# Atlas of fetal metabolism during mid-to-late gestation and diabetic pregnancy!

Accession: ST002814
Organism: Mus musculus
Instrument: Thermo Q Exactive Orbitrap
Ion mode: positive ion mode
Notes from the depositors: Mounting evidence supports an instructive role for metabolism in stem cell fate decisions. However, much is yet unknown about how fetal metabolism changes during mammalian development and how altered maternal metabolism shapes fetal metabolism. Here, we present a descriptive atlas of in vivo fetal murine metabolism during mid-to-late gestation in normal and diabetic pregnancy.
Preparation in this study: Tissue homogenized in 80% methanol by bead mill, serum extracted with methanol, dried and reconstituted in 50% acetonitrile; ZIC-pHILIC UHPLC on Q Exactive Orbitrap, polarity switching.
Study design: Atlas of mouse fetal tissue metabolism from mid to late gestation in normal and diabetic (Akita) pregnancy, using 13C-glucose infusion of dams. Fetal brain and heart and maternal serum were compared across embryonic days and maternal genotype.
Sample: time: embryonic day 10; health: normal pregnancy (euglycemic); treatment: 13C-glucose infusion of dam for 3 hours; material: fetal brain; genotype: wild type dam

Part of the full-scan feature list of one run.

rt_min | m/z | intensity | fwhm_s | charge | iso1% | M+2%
19.59 | 682.6606 | 5.6e3 | 18 | - | - | -
19.59 | 498.7241 | 5.6e3 | 17 | - | - | -
19.59 | 198.0062 | 5.4e3 | 25 | - | - | -
19.59 | 180.1012 | 5.2e3 | 110 | - | - | -
19.59 | 846.6171 | 4.9e3 | 18 | - | - | -
19.59 | 724.6789 | 4.8e3 | 14 | - | - | -
19.59 | 118.0817 | 4.2e3 | 93 | - | - | -
19.64 | 538.7418 | 1.6e4 | 25 | - | - | -
19.64 | 336.8089 | 1.3e4 | 25 | - | - | -
19.64 | 676.6528 | 8.2e3 | 17 | - | - | -
19.64 | 576.6968 | 7.2e3 | 14 | - | - | -
19.64 | 822.6357 | 7.2e3 | 14 | - | - | -
19.64 | 418.7540 | 6.4e3 | 14 | - | - | -
19.64 | 250.0604 | 4.9e3 | 25 | - | - | -
19.70 | 254.8638 | 1.9e4 | 35 | - | - | -
19.70 | 316.7838 | 1.4e4 | 25 | - | - | -
19.76 | 212.1254 | 3.9e4 | 25 | - | - | -
19.76 | 290.8307 | 1.2e4 | 28 | - | - | -
19.76 | 372.7764 | 8.5e3 | 25 | - | - | -
19.76 | 454.7225 | 8.1e3 | 21 | - | - | -
19.76 | 402.7804 | 7.2e3 | 25 | - | - | -
19.76 | 520.6916 | 7.2e3 | 21 | - | - | -
19.76 | 292.8291 | 5.2e3 | 14 | - | - | -
19.76 | 387.9612 | 4.8e3 | 25 | - | - | -
19.82 | 172.9188 | 2.7e4 | 46 | - | - | -
19.82 | 152.9196 | 2.2e4 | 43 | - | - | -
19.82 | 250.8423 | 1.7e4 | 32 | - | - | -
19.82 | 234.8646 | 1.6e4 | 28 | - | - | -
19.82 | 356.8022 | 1.5e4 | 28 | - | - | -
19.82 | 212.8511 | 1.4e4 | 28 | - | - | -
19.82 | 320.8352 | 1.3e4 | 39 | - | - | -
19.82 | 438.7485 | 1.2e4 | 25 | - | - | -
19.82 | 216.9085 | 1.2e4 | 43 | - | - | -
19.82 | 332.7871 | 8.3e3 | 21 | - | - | -
19.82 | 236.8624 | 8.2e3 | 25 | - | - | -
19.82 | 504.7177 | 7.3e3 | 18 | - | - | -
19.82 | 332.8403 | 7.2e3 | 21 | - | - | -
19.82 | 234.8328 | 6.4e3 | 18 | - | - | -
19.82 | 516.8407 | 5.5e3 | 18 | - | - | -
19.82 | 358.8002 | 5.2e3 | 25 | - | - | -
19.82 | 250.8062 | 4.9e3 | 18 | - | - | -
19.82 | 118.0904 | 4.4e3 | 96 | - | - | -
19.88 | 238.8900 | 2.5e4 | 32 | - | - | -
19.88 | 194.8762 | 2.1e4 | 39 | - | - | -
19.88 | 274.8571 | 1.9e4 | 29 | - | - | -
19.88 | 153.9572 | 1.4e4 | 84 | - | - | -
19.88 | 174.8953 | 1.4e4 | 39 | - | - | -
19.88 | 316.8137 | 1.4e4 | 29 | - | - | -
19.88 | 422.7737 | 1.0e4 | 39 | - | - | -
19.88 | 220.8889 | 9.8e3 | 25 | - | - | -
19.88 | 250.8960 | 8.7e3 | 18 | - | - | -
19.88 | 212.9110 | 7.6e3 | 29 | - | - | -
19.88 | 276.8549 | 6.9e3 | 18 | - | - | -
19.88 | 154.9173 | 6.8e3 | 21 | - | - | -
19.88 | 360.8274 | 6.4e3 | 18 | - | - | -
19.88 | 282.8792 | 6.2e3 | 25 | - | - | -
19.88 | 304.8614 | 5.4e3 | 18 | - | - | -
19.95 | 218.8906 | 3.5e4 | 28 | - | - | -
19.95 | 137.9798 | 2.5e4 | 93 | - | - | -
19.95 | 258.8832 | 2.1e4 | 25 | - | - | -
19.95 | 212.0504 | 1.8e4 | 25 | - | - | -
19.95 | 196.8774 | 1.7e4 | 29 | - | - | -
19.95 | 211.9564 | 9.7e3 | 43 | - | - | -
19.95 | 316.8667 | 7.5e3 | 25 | - | - | -
19.95 | 406.7997 | 6.7e3 | 21 | - | - | -
19.95 | 412.8465 | 6.6e3 | 14 | - | - | -
19.95 | 574.8025 | 6.2e3 | 15 | - | - | -
19.95 | 371.9875 | 6.1e3 | 18 | - | - | -
19.95 | 139.9774 | 5.2e3 | 42 | - | - | -
19.95 | 135.0800 | 5.0e3 | 67 | - | - | -
19.95 | 127.0750 | 4.6e3 | 89 | - | - | -
20.00 | 234.8688 | 2.4e4 | 25 | - | - | -
20.00 | 142.0260 | 2.2e4 | 64 | - | - | -
20.00 | 222.9161 | 1.7e4 | 32 | - | - | -
20.00 | 300.8400 | 1.4e4 | 29 | - | - | -
20.00 | 219.9285 | 1.2e4 | 39 | - | - | -
20.00 | 394.8441 | 1.0e4 | 25 | - | - | -
20.00 | 350.8463 | 9.9e3 | 29 | - | - | -
20.00 | 235.9559 | 8.4e3 | 54 | - | - | -
20.00 | 244.9242 | 8.1e3 | 32 | - | - | -
20.00 | 196.9373 | 7.2e3 | 32 | - | - | -
20.00 | 212.9402 | 6.9e3 | 32 | - | - | -
20.00 | 290.9168 | 6.5e3 | 28 | - | - | -
20.00 | 228.9092 | 5.8e3 | 25 | - | - | -
20.00 | 182.9483 | 5.0e3 | 22 | - | - | -
20.00 | 218.0413 | 4.8e3 | 32 | - | - | -
20.06 | 184.9193 | 7.5e4 | 36 | - | - | -
20.06 | 209.0681 | 6.5e4 | 78 | 1 | 9 | 7
20.06 | 212.0583 | 4.0e4 | 25 | - | - | -
20.06 | 136.9458 | 2.6e4 | 36 | - | - | -
20.06 | 178.9023 | 2.1e4 | 46 | - | - | -
20.06 | 158.9214 | 1.8e4 | 46 | - | - | -
20.06 | 234.9218 | 1.2e4 | 36 | - | - | -
20.06 | 312.8984 | 1.0e4 | 46 | - | - | -
20.06 | 356.8879 | 9.1e3 | 43 | - | - | -
20.06 | 278.9112 | 7.2e3 | 29 | - | - | -
20.06 | 290.9086 | 7.1e3 | 21 | - | - | -
20.06 | 500.8671 | 6.5e3 | 36 | - | - | -
20.06 | 312.0241 | 6.0e3 | 21 | - | - | -
20.06 | 186.9175 | 5.9e3 | 25 | - | - | -
